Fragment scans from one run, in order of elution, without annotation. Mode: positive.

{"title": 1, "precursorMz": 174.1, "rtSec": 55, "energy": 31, "mz": [114.1,155.8,70.1], "ab": [999,106,43]}

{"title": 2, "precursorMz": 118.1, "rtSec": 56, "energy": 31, "mz": [72.1], "ab": [999]}

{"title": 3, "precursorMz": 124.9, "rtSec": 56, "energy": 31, "mz": [107.1,97.1,96.2,82.1,81.1,106.1,83.2,69.2,98.1,79.1,68.2,108.2,57.1,95.2,125.2,80.1], "ab": [999,517,472,345,318,271,201,162,120,118,102,91,67,66,49,43]}

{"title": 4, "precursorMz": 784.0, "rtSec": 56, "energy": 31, "mz": [324.9,486.7,648.6,485.9,666.9,504.6,289.0,271.0], "ab": [999,715,171,159,77,68,60,52]}

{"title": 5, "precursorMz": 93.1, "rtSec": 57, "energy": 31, "mz": [75.1,57.0], "ab": [999,46]}

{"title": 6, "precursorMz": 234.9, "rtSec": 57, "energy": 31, "mz": [118.2,217.1,179.3,216.3], "ab": [999,149,68,67]}

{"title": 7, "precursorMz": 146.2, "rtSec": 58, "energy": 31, "mz": [128.1,87.1,104.1,129.1,86.2,60.2,127.1], "ab": [999,855,717,472,249,132,105]}

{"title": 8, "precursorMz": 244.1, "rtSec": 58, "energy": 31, "mz": [112.2], "ab": [999]}

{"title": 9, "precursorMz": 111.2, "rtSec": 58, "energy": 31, "mz": [82.3,84.2,83.5,103.0,94.1,67.2], "ab": [999,998,712,449,270,239]}

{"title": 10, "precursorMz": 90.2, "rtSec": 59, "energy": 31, "mz": [72.1,62.0], "ab": [999,336]}

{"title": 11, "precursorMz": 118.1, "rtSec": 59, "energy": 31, "mz": [72.1], "ab": [999]}

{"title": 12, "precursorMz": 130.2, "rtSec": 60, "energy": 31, "mz": [84.1,112.1], "ab": [999,533]}

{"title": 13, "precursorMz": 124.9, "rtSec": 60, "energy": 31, "mz": [107.1,97.1,96.1,106.1,81.2,69.0,82.2,83.2,125.1,79.2,68.0,95.1,84.0,108.0,80.2], "ab": [999,822,412,360,304,221,187,166,143,133,131,82,73,59,48]}

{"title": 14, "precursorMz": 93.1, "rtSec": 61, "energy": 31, "mz": [75.2,57.1], "ab": [999,69]}

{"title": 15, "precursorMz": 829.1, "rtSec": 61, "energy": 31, "mz": [486.7,810.6,648.5,325.1,666.7,649.1,450.7,811.3,808.6,626.6], "ab": [999,509,490,449,144,110,79,55,45,43]}

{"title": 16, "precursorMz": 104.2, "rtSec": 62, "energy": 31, "mz": [62.1,86.1,87.1], "ab": [999,801,148]}

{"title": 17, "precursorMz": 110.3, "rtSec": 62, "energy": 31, "mz": [93.1,83.1,67.1,82.2,68.2,81.1,94.1], "ab": [999,161,140,125,76,62,52]}

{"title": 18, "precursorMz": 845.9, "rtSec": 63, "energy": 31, "mz": [522.1,648.8,325.0,811.0,732.8,683.1,828.2,727.0,642.4,486.5,765.7,652.1,828.9], "ab": [999,774,699,674,575,428,384,381,364,287,216,200,194]}

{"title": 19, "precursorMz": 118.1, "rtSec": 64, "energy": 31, "mz": [72.1,100.0], "ab": [999,67]}

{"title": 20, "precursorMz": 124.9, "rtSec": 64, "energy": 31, "mz": [97.1,125.1], "ab": [999,56]}

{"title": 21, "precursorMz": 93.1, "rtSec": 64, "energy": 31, "mz": [75.1,57.1], "ab": [999,122]}

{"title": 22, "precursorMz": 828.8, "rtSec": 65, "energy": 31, "mz": [486.5,648.8,811.0,504.8,450.7,769.0,766.9,504.0,383.6,468.9,601.7,289.0,367.2,666.7], "ab": [999,970,134,99,97,90,78,77,76,62,60,53,51,45]}

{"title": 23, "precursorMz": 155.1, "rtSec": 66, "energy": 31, "mz": [137.1,138.1,108.1,109.1,107.2,136.2], "ab": [999,988,290,285,86,76]}

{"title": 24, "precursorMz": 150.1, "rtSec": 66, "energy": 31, "mz": [133.1,104.1], "ab": [999,285]}

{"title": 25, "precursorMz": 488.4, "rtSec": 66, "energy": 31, "mz": [321.1,469.0,335.4,287.1,153.1,407.9,150.2,325.9,152.0,391.0,350.8,362.4,385.0,416.1,267.2,352.3,278.0], "ab": [999,984,887,666,622,588,579,556,482,384,329,280,247,216,183,182,150]}

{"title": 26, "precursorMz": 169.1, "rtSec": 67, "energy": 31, "mz": [141.0,152.1,151.1,126.0,142.1], "ab": [999,268,213,52,47]}

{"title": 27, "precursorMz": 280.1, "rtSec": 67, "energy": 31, "mz": [262.2], "ab": [999]}

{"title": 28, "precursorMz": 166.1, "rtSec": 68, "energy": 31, "mz": [149.0], "ab": [999]}

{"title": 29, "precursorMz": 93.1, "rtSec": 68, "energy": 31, "mz": [75.1,57.1], "ab": [999,112]}

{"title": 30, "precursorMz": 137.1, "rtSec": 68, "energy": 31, "mz": [137.2,119.1,81.2,65.2,95.2,119.9,72.9,89.1,104.3,110.4], "ab": [999,707,223,157,82,62,51,48,40,38]}

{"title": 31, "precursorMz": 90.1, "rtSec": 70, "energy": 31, "mz": [72.1,62.1,60.9,73.0], "ab": [999,325,151,56]}

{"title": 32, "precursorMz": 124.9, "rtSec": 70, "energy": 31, "mz": [107.1,97.2,106.1,81.2,82.2,68.2,125.2,96.3,83.2,95.2,69.2,78.9,57.2,115.3], "ab": [999,263,193,189,169,156,125,120,84,68,68,61,41,40]}

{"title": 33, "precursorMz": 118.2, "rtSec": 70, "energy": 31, "mz": [72.1], "ab": [999]}

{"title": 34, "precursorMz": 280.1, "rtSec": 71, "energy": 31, "mz": [262.1], "ab": [999]}

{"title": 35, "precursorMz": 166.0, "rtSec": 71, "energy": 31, "mz": [148.9], "ab": [999]}

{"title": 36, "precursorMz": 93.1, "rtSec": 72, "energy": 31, "mz": [75.1,57.1], "ab": [999,77]}

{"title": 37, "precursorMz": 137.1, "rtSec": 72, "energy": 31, "mz": [137.1,119.1,95.2,81.1,100.2,109.1,90.1,91.1,93.2,108.1,101.2,118.0,57.2,89.1,94.2,99.3,110.1,85.1,107.0], "ab": [999,785,713,668,407,360,238,167,164,161,139,134,67,63,62,59,53,52,33]}

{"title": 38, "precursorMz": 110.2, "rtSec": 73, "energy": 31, "mz": [93.1,67.2,83.1,82.1,92.1,81.2,68.3,110.3,94.2], "ab": [999,377,273,125,114,112,94,83,64]}

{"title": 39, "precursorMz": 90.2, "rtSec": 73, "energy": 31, "mz": [72.0,62.2,61.6,60.8], "ab": [999,305,162,78]}

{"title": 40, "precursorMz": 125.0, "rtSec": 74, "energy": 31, "mz": [107.1,97.1,82.2,69.1,81.1,96.1,106.3,108.0,83.1,68.1,79.2,125.1], "ab": [999,396,218,172,172,172,132,100,93,92,79,72]}

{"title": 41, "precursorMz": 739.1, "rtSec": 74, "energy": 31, "mz": [608.6,658.5,677.6,576.4,567.9,246.4,567.0,434.3,721.4,657.1,693.3,720.2,502.5,627.2,346.0,607.4,522.1], "ab": [999,959,822,640,600,474,465,443,405,388,266,236,200,173,171,117,102]}

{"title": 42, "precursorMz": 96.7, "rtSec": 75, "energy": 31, "mz": [79.2,69.2,55.2,68.5,87.9,67.4], "ab": [999,989,299,89,60,51]}

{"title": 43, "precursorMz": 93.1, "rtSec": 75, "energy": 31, "mz": [75.1,57.1], "ab": [999,78]}

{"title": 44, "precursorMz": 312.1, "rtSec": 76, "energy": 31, "mz": [294.1,276.2], "ab": [999,54]}

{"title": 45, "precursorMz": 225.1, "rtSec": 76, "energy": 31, "mz": [208.2], "ab": [999]}

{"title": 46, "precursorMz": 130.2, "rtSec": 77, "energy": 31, "mz": [84.1], "ab": [999]}

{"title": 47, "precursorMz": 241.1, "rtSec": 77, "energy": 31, "mz": [196.1,128.1,84.1,144.1,197.1,213.2,241.2,223.1], "ab": [999,289,215,172,102,65,64,53]}

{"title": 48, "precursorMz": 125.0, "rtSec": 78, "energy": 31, "mz": [107.2,97.2,69.0,106.3,82.1,96.3], "ab": [999,82,71,59,56,42]}

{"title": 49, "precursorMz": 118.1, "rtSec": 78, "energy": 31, "mz": [72.1,100.1], "ab": [999,107]}

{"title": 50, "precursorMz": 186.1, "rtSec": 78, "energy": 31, "mz": [169.1,140.2,168.4], "ab": [999,243,101]}

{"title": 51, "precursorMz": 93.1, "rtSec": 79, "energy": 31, "mz": [75.1,57.1], "ab": [999,109]}

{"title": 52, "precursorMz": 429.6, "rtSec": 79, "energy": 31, "mz": [341.1,353.2,399.6,412.2,384.6,413.2,410.9,388.2], "ab": [999,222,85,69,69,49,40,40]}

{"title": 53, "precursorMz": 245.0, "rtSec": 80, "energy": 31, "mz": [113.1], "ab": [999]}

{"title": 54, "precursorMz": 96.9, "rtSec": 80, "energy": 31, "mz": [79.2,69.2,55.1,68.4], "ab": [999,588,186,82]}

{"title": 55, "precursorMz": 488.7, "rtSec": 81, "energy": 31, "mz": [164.1,470.1,245.1,326.1,469.4,471.1,395.9,472.3,165.2,444.3,365.6,327.2,389.9,479.0,479.8,445.2,421.3,399.4,396.8,244.5,227.4,355.3], "ab": [999,530,493,342,224,224,217,161,125,96,93,90,61,60,57,51,51,47,45,45,44,41]}

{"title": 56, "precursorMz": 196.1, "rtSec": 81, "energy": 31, "mz": [178.0,196.1,179.1,164.1], "ab": [999,285,69,69]}

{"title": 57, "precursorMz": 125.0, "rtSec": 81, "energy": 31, "mz": [107.1,97.2,69.2,81.1,82.2,125.2,68.2,83.2,106.1,96.1,108.2,79.2,57.2], "ab": [999,303,236,196,171,118,86,85,85,83,65,49,46]}

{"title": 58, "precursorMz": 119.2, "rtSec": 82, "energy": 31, "mz": [101.0,72.1,100.1,73.2], "ab": [999,552,324,87]}

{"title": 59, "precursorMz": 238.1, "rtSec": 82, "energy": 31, "mz": [220.1,194.1,221.1,192.1,178.1], "ab": [999,281,101,93,53]}

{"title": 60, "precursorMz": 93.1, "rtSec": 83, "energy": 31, "mz": [75.0,57.1], "ab": [999,120]}

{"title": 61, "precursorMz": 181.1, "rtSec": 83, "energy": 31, "mz": [135.1,134.4,136.1,163.1,133.1,164.1,149.0], "ab": [999,180,84,65,61,60,47]}

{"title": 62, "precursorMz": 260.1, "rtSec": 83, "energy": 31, "mz": [129.1,243.2,242.2,84.1,147.2,241.1], "ab": [999,635,201,196,156,86]}

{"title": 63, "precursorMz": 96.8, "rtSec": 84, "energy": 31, "mz": [79.1,69.2,55.2,67.9,80.0,96.5], "ab": [999,627,392,56,42,41]}

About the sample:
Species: Rattus norvegicus
MS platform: Thermo Q Exactive Orbitrap
Method: positive mode, reversed phase C18-PFP
Material: brain tissue
Run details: chromatography: Reversed phase; ACE Excel 2 C18-PFP (100 x 2.1mm, 2um)
Study: Cocaine administration and withdrawal
